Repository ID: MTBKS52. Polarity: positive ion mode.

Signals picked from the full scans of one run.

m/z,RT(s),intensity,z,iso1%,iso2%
143.965,83,1.2e1,-,-,-
487.047,83,6.1e0,-,-,-
107.075,83,5.1e0,-,-,-
369.941,83,4.1e0,-,-,-
113.967,83,3.0e1,-,-,-
189.047,83,1.0e1,-,-,-
112.966,83,4.1e0,-,-,-
139.034,84,5.1e0,-,-,-
191.022,85,1.5e1,-,-,-
185.959,85,1.2e1,-,-,-
290.147,85,7.1e0,-,-,-
186.964,85,7.1e0,-,-,-
259.973,85,5.2e0,-,-,-
123.070,85,5.1e0,-,-,-
104.058,85,2.1e1,-,-,-
175.032,85,1.5e1,-,-,-
269.976,85,1.2e1,-,-,-
104.113,86,1.6e1,-,-,-
127.041,86,1.2e1,-,-,-
357.978,86,4.1e0,-,-,-
397.058,87,4.7e0,-,-,-
601.056,88,5.1e0,-,-,-
125.028,89,4.2e1,-,-,-
227.024,89,3.3e1,-,-,-
320.157,89,1.0e1,-,-,-
222.069,89,3.7e1,-,-,-
437.001,89,1.1e1,-,-,-
347.988,89,9.1e0,-,-,-
364.051,89,8.1e0,-,-,-
450.987,90,4.4e1,-,-,-
113.028,90,3.3e1,-,-,-
147.031,90,2.7e1,-,-,-
102.093,90,1.8e1,-,-,-
674.206,90,8.1e0,-,-,-
116.073,90,5.1e0,-,-,-
263.969,90,3.4e1,-,-,-
287.983,90,3.1e1,-,-,-
144.073,90,1.4e1,-,-,-
193.040,90,1.1e1,-,-,-
126.060,90,9.7e0,-,-,-
278.581,90,7.1e0,-,-,-
121.130,90,5.1e0,-,-,-
215.019,91,2.9e1,-,-,-
291.962,91,2.5e1,-,-,-
301.994,91,7.2e0,-,-,-
288.992,91,6.1e0,-,-,-
127.047,91,6.2e0,-,-,-
191.981,91,4.1e0,-,-,-
346.140,92,1.3e1,-,-,-
229.162,92,4.3e1,-,-,-
130.974,92,2.4e1,-,-,-
188.098,93,1.3e1,-,-,-
277.041,93,1.0e1,-,-,-
143.966,94,1.6e1,-,-,-
170.084,96,9.1e0,-,-,-
112.962,96,4.1e0,-,-,-
130.057,97,3.8e1,-,-,-
128.958,97,2.4e1,-,-,-
158.965,97,2.4e1,-,-,-
211.975,98,2.0e1,-,-,-
271.018,98,5.1e0,-,-,-
102.096,99,2.3e1,-,-,-
322.606,100,1.2e1,-,-,-
142.970,100,9.2e0,-,-,-
186.961,100,9.1e0,-,-,-
148.061,100,6.1e0,-,-,-
113.970,101,3.0e1,-,-,-
130.970,102,1.9e1,-,-,-
121.071,102,1.3e1,-,-,-
160.114,102,4.1e0,-,-,-
124.053,102,2.4e1,-,-,-
135.949,102,8.1e0,-,-,-
115.043,102,4.3e0,-,-,-
182.088,103,1.7e1,-,-,-
129.017,103,6.1e0,-,-,-
158.968,104,3.1e1,-,-,-
643.194,104,2.0e1,-,-,-
102.061,105,4.6e0,-,-,-
322.098,105,4.3e1,-,-,-
201.022,105,5.1e0,-,-,-
143.043,106,8.1e0,-,-,-
148.064,107,9.1e0,-,-,-
114.974,108,8.1e0,-,-,-
185.008,108,5.1e0,-,-,-
118.951,108,8.1e0,-,-,-
290.581,108,5.9e0,-,-,-
142.967,109,1.4e1,-,-,-
158.967,110,3.6e1,-,-,-
117.940,110,9.1e0,-,-,-
113.037,110,4.4e1,-,-,-
135.947,110,8.1e0,-,-,-
278.587,110,6.4e0,-,-,-
128.953,111,2.2e1,-,-,-
119.055,113,2.0e1,-,-,-
486.132,113,1.2e1,-,-,-
147.051,113,4.4e1,-,-,-
278.010,113,1.1e1,-,-,-
355.082,114,4.3e1,-,-,-
241.168,114,3.6e1,-,-,-
123.051,114,3.5e1,-,-,-
